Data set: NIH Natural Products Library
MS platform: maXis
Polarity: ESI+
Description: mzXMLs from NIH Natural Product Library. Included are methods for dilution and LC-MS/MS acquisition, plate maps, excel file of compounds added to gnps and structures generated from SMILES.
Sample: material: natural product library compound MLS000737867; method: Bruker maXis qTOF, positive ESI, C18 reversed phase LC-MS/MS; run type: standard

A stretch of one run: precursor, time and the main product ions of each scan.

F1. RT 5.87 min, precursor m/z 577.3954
156.946 26
193.084 25
240.896 23
262.863 21
283.914 13
309.191 22
311.124 22
345.909 15
366.016 6
371.458 8
387.187 19
397.322 21
402.947 16
412.819 18
421.179 13
431.035 21
438.051 13
486.084 12
500.837 16
516.136 8
522.336 24
533.126 17
573.728 17
575.374 18
577.395 100

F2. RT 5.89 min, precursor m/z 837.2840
191.116 4
223.062 4
230.079 6
231.024 6
232.069 5
248.094 12
249.092 5
256.060 10
257.058 6
288.086 46
289.091 10
314.060 5
321.086 5
381.142 10
382.151 5
413.169 64
414.172 13
415.124 6
446.095 3
447.102 16
448.107 5
479.127 12
481.136 4
710.175 4
710.195 5
805.254 8
806.260 5
837.283 100

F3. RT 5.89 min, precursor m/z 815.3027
220.060 7
223.060 100
224.065 16
232.064 7
233.012 6
248.039 27
259.074 15
260.058 16
264.033 45
265.040 6
266.051 65
267.052 9
268.047 6
277.082 11
292.028 20
292.086 7
294.038 6
298.020 10
309.054 11
359.157 19
360.164 6
391.132 58
392.136 18
393.140 13
425.116 12
656.159 8
783.272 7
784.276 7

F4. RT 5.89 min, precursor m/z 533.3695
129.985 71
166.996 84
221.061 87
223.027 73
285.964 41
287.207 62
294.098 62
326.881 36
338.022 71
350.880 48
370.063 77
379.084 100
388.116 45
389.171 41
402.048 71
405.207 36
433.833 25
437.131 45
463.144 59
469.147 66

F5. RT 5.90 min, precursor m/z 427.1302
125.875 53
145.970 48
158.962 42
193.053 49
223.063 99
232.060 75
234.079 100
241.029 46
258.004 44
259.075 72
261.101 52
262.057 43
264.034 46
282.032 51
292.119 46
296.063 45
302.015 41
326.101 42
329.042 41
347.095 47
350.061 41
355.657 50
358.059 42
370.082 46
376.152 43
389.266 46
403.119 46
411.126 45

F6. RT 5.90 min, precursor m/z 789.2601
107.967 23
190.042 17
216.126 18
220.848 18
232.061 21
244.969 24
250.065 19
266.042 21
272.042 21
276.043 20
294.071 18
332.889 23
343.219 19
358.726 17
374.922 20
375.139 100
376.136 20
378.131 20
381.145 18
397.109 43
416.121 18
418.137 23
450.835 18
500.378 21
518.853 23
588.867 20
590.815 19
789.249 29

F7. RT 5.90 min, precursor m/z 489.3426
164.970 20
253.155 18
266.051 26
273.018 20
275.156 18
279.089 17
298.023 7
305.292 24
383.152 20
387.160 15
401.251 22
401.653 21
403.031 26
403.267 28
403.942 17
411.150 16
413.996 9
419.177 22
419.286 16
450.117 11
456.771 30
463.182 23
483.787 18
484.107 12
485.294 15
489.339 100

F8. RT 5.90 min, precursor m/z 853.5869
107.965 16
134.993 16
158.967 20
174.935 15
229.907 18
246.895 22
289.187 17
377.126 13
386.858 14
429.157 14
432.967 14
444.053 14
444.145 16
453.090 13
465.099 18
481.212 15
497.076 13
561.305 14
612.051 18
614.782 13
626.797 14
657.638 18
706.659 16
713.113 14
813.794 18
821.214 14
838.287 17
853.589 100

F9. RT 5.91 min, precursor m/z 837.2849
191.115 6
230.079 11
231.026 8
248.090 22
249.090 4
256.060 19
257.062 9
258.078 8
288.084 76
289.086 11
290.091 4
381.142 25
382.148 4
399.147 4
413.112 4
413.168 94
414.172 22
415.127 7
446.094 7
447.098 17
448.105 9
479.128 12
480.134 5
489.106 6
694.181 5
710.187 8
805.257 5
837.280 100

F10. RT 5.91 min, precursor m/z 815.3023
150.038 4
220.064 5
223.060 100
224.063 18
232.059 14
248.038 13
259.072 12
260.055 9
264.033 22
266.049 38
267.054 6
277.081 8
292.029 15
292.073 8
293.030 5
298.024 6
341.154 4
359.161 16
360.165 7
375.140 5
391.133 38
392.138 13
393.140 6
394.142 5
423.159 7
425.124 6
656.170 4
783.273 7

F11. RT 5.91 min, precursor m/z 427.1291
123.955 36
133.110 33
134.035 31
185.033 31
190.053 48
193.056 30
220.063 70
223.063 61
227.009 31
232.063 100
233.977 42
234.078 97
242.044 34
243.048 32
248.027 35
250.048 31
259.073 49
260.055 43
262.033 31
263.060 34
266.035 30
288.081 30
305.090 31
319.094 36
337.093 33
338.054 50
338.098 39
359.125 31

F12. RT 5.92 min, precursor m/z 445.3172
105.069 22
113.961 19
168.793 22
192.948 22
192.981 29
240.985 15
246.873 16
279.035 22
309.045 22
310.050 24
361.339 21
365.147 33
366.304 13
376.889 23
378.104 25
379.184 12
418.153 20
421.162 12
442.259 10
445.316 100

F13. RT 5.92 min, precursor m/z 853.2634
265.967 68
327.806 69
330.891 47
371.162 49
424.866 56
428.390 44
431.092 61
441.803 59
447.894 61
495.359 58
501.086 76
526.807 54
534.408 53
536.872 53
565.130 53
574.785 47
586.752 81
598.049 56
615.042 76
697.167 97
713.213 58
719.029 75
784.893 81
808.011 56
820.893 47
827.539 69
838.291 73
853.251 100

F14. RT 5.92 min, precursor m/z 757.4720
215.088 9
217.040 10
227.123 8
232.094 17
243.116 8
274.137 10
288.084 11
327.803 10
331.050 13
355.131 11
359.219 9
396.884 12
421.897 11
445.807 10
449.234 12
466.180 11
504.768 8
505.685 7
529.904 8
547.229 10
555.280 14
563.107 9
617.760 8
645.813 9
665.330 10
709.327 9
754.016 11
757.470 100

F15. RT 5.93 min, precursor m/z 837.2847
172.206 8
215.080 8
230.082 10
245.076 7
246.081 8
248.090 13
256.059 24
257.064 8
258.075 16
259.076 10
288.085 66
289.049 7
289.088 13
369.902 7
381.147 14
382.150 9
383.145 8
413.124 8
413.166 87
414.174 20
415.131 12
445.132 10
447.105 23
447.152 7
449.111 12
479.120 11
807.264 8
837.283 100

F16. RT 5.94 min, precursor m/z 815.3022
100.118 6
100.930 6
122.924 6
175.953 6
177.026 6
183.900 7
220.064 8
223.061 100
224.064 19
225.060 7
232.060 12
248.040 7
259.074 11
264.032 9
266.050 26
267.046 6
277.087 9
281.054 6
292.022 14
326.004 6
359.159 22
360.160 8
391.134 19
392.142 14
423.161 10
656.149 11
657.172 6
783.252 9

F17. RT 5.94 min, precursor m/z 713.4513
127.036 9
155.067 8
171.058 11
188.075 8
199.089 8
232.082 9
246.114 9
246.920 9
262.089 8
287.153 10
306.911 8
331.735 11
357.155 9
371.166 8
375.195 18
403.222 10
407.180 8
408.165 13
479.258 11
504.214 12
507.092 9
537.611 9
559.062 8
617.048 9
619.122 8
655.363 9
676.347 9
713.444 100

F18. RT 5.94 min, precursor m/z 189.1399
107.073 18
132.003 17
141.898 9
142.989 21
143.065 17
145.081 15
147.955 4
150.955 19
159.095 19
160.106 21
161.105 44
162.112 13
172.109 16
173.113 14
174.935 14
187.112 19
189.137 100

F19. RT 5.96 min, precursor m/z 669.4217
111.068 7
126.065 9
136.938 8
155.067 6
156.075 14
235.197 6
250.177 7
271.159 7
276.151 7
287.136 6
287.160 6
301.158 8
315.167 7
332.181 7
335.976 6
344.156 6
371.151 7
377.199 6
407.192 10
409.199 7
415.050 6
444.732 7
453.222 6
456.992 8
459.331 7
477.412 6
625.323 6
669.417 100

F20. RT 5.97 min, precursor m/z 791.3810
262.176 9
316.989 9
330.084 14
334.125 10
355.154 13
370.128 12
375.141 11
376.438 10
380.259 14
381.043 12
388.225 17
400.135 8
405.155 9
407.108 13
407.183 100
407.783 11
408.189 43
409.181 15
426.177 8
426.230 9
494.873 7
517.828 10
585.216 8
588.543 11
608.192 11
617.069 7
660.893 11
699.840 8

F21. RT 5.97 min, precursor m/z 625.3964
125.050 5
127.027 5
142.062 6
155.075 6
156.090 5
186.085 6
186.941 5
187.095 5
199.102 6
218.085 12
301.158 6
304.153 5
327.136 5
336.027 5
348.174 6
371.166 5
375.203 5
378.208 7
455.521 6
485.088 6
507.545 5
513.237 5
553.659 5
576.634 5
608.295 6
617.815 5
622.420 8
625.393 100

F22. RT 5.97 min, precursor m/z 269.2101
94.976 38
97.992 31
133.066 100
134.074 28
149.048 5
189.138 35
195.080 31
206.904 25
209.120 27
252.095 33

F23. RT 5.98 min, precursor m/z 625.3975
126.067 8
127.038 9
155.064 15
170.091 7
199.095 7
246.101 9
254.816 9
255.131 8
271.136 8
287.141 8
290.030 7
313.022 9
347.153 7
357.148 7
372.175 8
391.203 8
418.006 10
427.447 10
447.742 7
452.869 9
461.110 7
497.745 7
535.743 7
537.499 7
553.302 7
607.214 8
622.433 7
625.391 100

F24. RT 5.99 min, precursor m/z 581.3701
127.041 4
146.094 4
156.191 4
158.959 4
171.067 4
183.091 4
184.113 4
187.096 4
188.053 4
201.077 5
215.084 5
227.114 6
230.109 4
243.114 4
266.892 5
287.152 8
322.959 5
371.164 4
378.204 5
381.964 4
388.103 4
426.842 5
435.330 4
467.169 4
469.254 4
527.359 6
539.356 4
581.366 100

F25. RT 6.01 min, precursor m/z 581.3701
147.965 8
158.964 8
170.088 9
176.143 9
199.097 9
211.145 11
215.111 11
250.120 10
255.105 11
283.213 13
303.143 11
331.162 12
333.204 10
343.801 9
347.172 17
366.304 8
373.166 10
374.162 7
390.849 15
460.674 9
469.206 7
469.258 9
498.380 10
523.349 15
538.690 7
558.685 9
578.412 10
581.364 100

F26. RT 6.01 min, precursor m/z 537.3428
115.074 6
142.060 7
155.063 8
156.072 16
156.943 6
171.061 7
187.090 6
199.097 10
200.090 8
201.071 6
202.083 7
215.093 9
232.179 6
243.118 6
276.878 7
287.139 12
289.176 7
311.278 6
366.140 8
371.159 7
464.686 9
465.242 6
467.246 7
480.329 6
507.212 6
511.947 6
533.092 6
537.343 100

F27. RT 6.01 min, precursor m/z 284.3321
96.087 38
147.114 33
173.034 28
182.080 38
216.055 26
261.059 38
270.317 26
284.329 100

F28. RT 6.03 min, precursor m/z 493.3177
127.034 7
133.066 6
135.002 6
137.915 6
142.055 14
170.078 8
171.055 7
183.792 7
199.086 7
205.047 6
227.120 6
231.082 6
276.160 6
287.156 9
288.926 6
327.046 7
337.132 9
347.190 8
357.659 7
361.838 7
371.096 6
381.188 12
383.159 6
401.166 12
418.152 6
467.134 6
484.780 7
493.311 100

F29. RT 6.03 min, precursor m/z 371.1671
106.069 31
169.155 27
198.130 38
233.228 21
255.236 24
259.098 33
266.145 36
283.253 100
309.276 37
310.292 21
317.131 25
368.987 13
369.109 17

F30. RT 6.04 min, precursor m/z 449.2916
127.034 22
140.085 20
163.142 28
164.919 17
199.101 17
228.996 20
236.988 18
240.893 18
269.062 21
273.912 19
283.153 26
287.999 20
302.672 20
327.874 15
336.150 15
337.165 16
369.133 37
370.265 17
383.174 15
387.159 15
388.158 30
401.170 20
405.156 39
423.169 18
424.128 22
426.135 16
426.463 22
449.288 100

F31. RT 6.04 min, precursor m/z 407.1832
109.070 34
112.046 30
124.019 14
127.034 32
133.066 38
133.114 15
133.131 19
171.059 37
187.077 26
197.058 19
220.954 32
233.074 24
273.889 4
291.051 25
294.142 7
317.088 25
369.147 25
383.225 30
387.163 26
399.179 37
403.361 5
404.289 29
405.170 28
405.260 100

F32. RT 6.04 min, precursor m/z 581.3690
123.001 36
172.054 35
174.967 40
200.107 60
206.892 37
210.980 33
226.952 13
321.130 32
321.930 43
343.174 45
357.153 38
357.185 31
357.810 22
359.087 55
368.135 29
372.163 29
372.213 35
411.101 42
413.166 33
454.395 17
484.670 44
487.971 12
498.073 29
509.267 37
566.332 34
573.130 24
579.331 28
581.372 100

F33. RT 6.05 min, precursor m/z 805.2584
205.994 2
229.037 3
230.040 4
231.041 2
256.059 47
257.064 19
258.066 3
275.034 3
288.035 3
289.056 10
290.051 3
341.120 2
347.998 3
349.999 2
357.152 2
371.162 2
381.143 54
381.225 3
382.146 14
383.149 2
413.103 3
415.127 4
446.093 8
447.100 18
448.100 6
449.107 3
450.092 2
805.254 100

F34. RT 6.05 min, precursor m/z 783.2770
100.113 5
177.027 5
208.063 3
220.062 21
232.061 8
233.065 4
239.038 5
248.038 62
249.041 6
250.035 4
259.073 5
260.053 9
264.032 48
265.034 6
266.049 100
267.050 19
268.047 5
281.058 5
292.027 36
293.029 12
298.018 6
309.054 14
359.160 6
375.139 8
391.132 65
392.136 19
393.134 7
424.099 4

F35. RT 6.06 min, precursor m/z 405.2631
95.911 28
105.068 69
127.034 41
133.062 52
177.036 56
195.129 49
208.131 27
215.085 40
220.067 44
232.057 21
234.108 42
235.086 38
237.000 49
248.041 100
249.041 53
249.107 42
256.063 41
267.051 33
276.047 41
277.050 39
283.256 24
293.139 46
296.015 43
396.024 48

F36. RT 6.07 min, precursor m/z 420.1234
103.943 16
110.099 13
143.973 14
151.043 16
170.017 14
192.069 13
209.051 15
220.061 25
232.063 100
233.062 14
246.001 20
248.036 26
254.044 15
260.088 15
261.066 24
263.015 13
264.027 13
266.041 25
273.046 13
292.015 18
313.991 14
316.949 14
322.044 15
333.031 19
334.113 15
357.103 18
361.085 15
386.055 16

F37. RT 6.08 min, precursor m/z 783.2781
208.060 5
220.062 26
221.064 3
232.061 8
234.076 4
248.039 61
249.042 10
250.038 4
259.071 4
260.056 6
264.034 62
265.037 8
266.050 100
267.052 18
268.047 6
282.043 4
292.029 26
293.031 5
298.021 4
309.054 7
391.133 35
392.135 8

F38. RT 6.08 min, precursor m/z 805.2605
230.040 2
256.058 44
257.064 12
289.056 10
290.059 2
381.143 35
382.147 11
383.154 2
411.116 1
415.133 2
420.120 2
446.094 4
447.102 12
448.109 2
805.255 100

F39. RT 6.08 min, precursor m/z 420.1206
133.894 32
157.987 30
161.036 33
167.969 31
167.998 46
172.046 33
190.051 30
201.955 33
202.015 34
202.057 34
217.034 41
219.976 30
232.060 100
247.965 39
248.038 35
249.041 41
250.016 31
260.054 50
263.024 34
266.048 49
267.999 32
277.027 30
281.995 30
292.998 32
300.998 30
321.022 33
379.078 38
383.023 51

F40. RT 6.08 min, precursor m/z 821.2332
167.884 16
208.028 24
208.082 16
241.072 14
248.153 18
265.963 15
267.054 17
272.025 17
272.083 16
273.080 17
368.131 19
371.169 15
381.135 17
382.144 15
386.059 15
397.112 19
416.132 15
420.096 21
421.121 19
421.244 17
452.789 17
510.125 17
563.111 16
718.847 15
790.257 16
805.239 19
807.926 15
821.224 100

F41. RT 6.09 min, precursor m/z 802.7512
229.033 5
230.035 4
232.063 3
242.045 3
256.059 90
257.066 29
258.064 3
275.049 5
289.056 21
381.142 100
382.145 25
383.157 5
413.110 4
414.135 4
420.114 4
446.098 16
447.099 28
448.101 6
706.144 6
790.227 4
802.758 6

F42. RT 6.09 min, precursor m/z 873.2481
128.857 13
221.066 15
230.030 15
243.047 17
256.055 20
257.068 15
289.060 30
297.751 14
365.063 14
381.144 30
382.152 14
383.139 13
391.006 16
396.052 13
433.107 20
447.105 24
454.064 15
465.098 16
642.388 18
668.172 15
697.177 20
719.338 15
803.237 14
805.251 100
806.260 76
807.262 58
807.903 14
847.316 14

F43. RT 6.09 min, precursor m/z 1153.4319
256.061 11
283.267 12
370.363 11
370.370 13
372.159 14
374.354 11
381.136 9
381.163 14
446.092 11
463.070 10
520.149 11
564.132 9
609.172 12
658.131 14
703.133 11
707.864 15
746.738 10
805.252 100
806.257 66
807.261 26
807.756 11
808.259 10
809.260 12
813.156 12
940.946 10
1065.183 10
1132.228 11
1150.463 11

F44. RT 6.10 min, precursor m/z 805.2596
229.031 2
230.045 2
243.050 2
256.059 45
257.066 17
258.070 3
275.043 4
289.054 8
379.074 2
381.144 60
382.144 13
383.146 2
413.110 2
414.118 2
415.129 4
421.117 2
446.098 6
447.102 15
448.105 5
449.096 2
706.145 4
802.719 2
802.767 2
805.253 100

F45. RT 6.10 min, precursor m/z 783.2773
208.063 6
220.061 19
232.060 9
233.017 4
234.079 4
248.039 50
249.042 4
250.042 4
260.056 6
261.061 4
264.033 44
265.034 8
266.049 100
267.053 17
268.047 5
282.044 6
292.029 28
293.029 5
298.022 5
309.054 14
341.153 3
359.157 5
375.140 3
391.134 54
392.135 15
393.136 5
423.105 4
783.271 3

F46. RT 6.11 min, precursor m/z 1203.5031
256.074 10
257.056 8
268.097 7
371.155 13
381.149 18
381.296 8
382.116 7
392.243 8
393.312 8
415.151 8
478.169 10
515.883 10
631.179 8
652.136 7
712.113 9
760.315 7
779.255 8
804.886 9
805.126 10
805.259 100
805.383 11
806.258 37
807.259 19
807.575 9
809.291 16
821.476 8
856.047 7
960.054 8

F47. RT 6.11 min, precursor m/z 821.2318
146.977 31
197.970 37
216.062 31
221.059 38
251.258 37
271.960 35
275.127 29
290.183 38
316.281 34
321.152 29
323.114 48
325.185 30
365.106 33
372.137 38
381.138 43
403.278 38
420.166 32
421.234 100
422.222 62
422.250 33
423.248 31
431.870 44
478.169 28
502.129 30
721.385 36
790.289 32
806.276 31
821.231 78

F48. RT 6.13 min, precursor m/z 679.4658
104.079 17
141.872 13
155.062 15
240.880 18
253.800 13
263.838 17
268.954 13
274.882 19
292.894 10
336.899 13
340.088 11
341.241 21
351.166 21
358.134 14
365.141 17
371.169 11
372.163 12
376.858 11
393.146 17
399.068 18
419.187 12
449.280 12
455.168 12
467.888 11
536.079 14
550.455 11
579.226 10
679.463 100

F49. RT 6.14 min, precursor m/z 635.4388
107.969 63
203.097 50
287.085 38
287.125 49
299.078 41
305.118 34
308.356 37
322.863 66
323.181 63
339.138 63
349.918 28
350.134 31
350.704 18
360.314 62
371.160 100
371.231 29
372.159 18
373.243 49
392.460 24
420.186 47
471.978 32
481.276 50
505.125 37
601.870 34
615.319 41
623.233 32
631.749 56
633.440 26

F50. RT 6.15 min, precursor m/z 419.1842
154.000 40
166.207 28
170.993 23
203.043 34
211.076 47
218.076 28
230.000 26
257.115 32
260.050 32
262.105 32
284.256 66
285.111 45
289.234 29
306.371 41
311.295 13
317.276 29
416.104 19
419.184 100

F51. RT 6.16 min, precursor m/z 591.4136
101.060 15
216.167 11
287.267 9
304.847 9
321.923 12
332.402 19
335.202 11
350.886 18
362.043 12
365.124 9
366.121 13
371.158 11
372.171 11
412.228 8
442.133 8
509.123 12
536.222 9
542.031 2
558.577 8
586.675 6
588.286 7
589.256 9
589.310 10
591.405 100
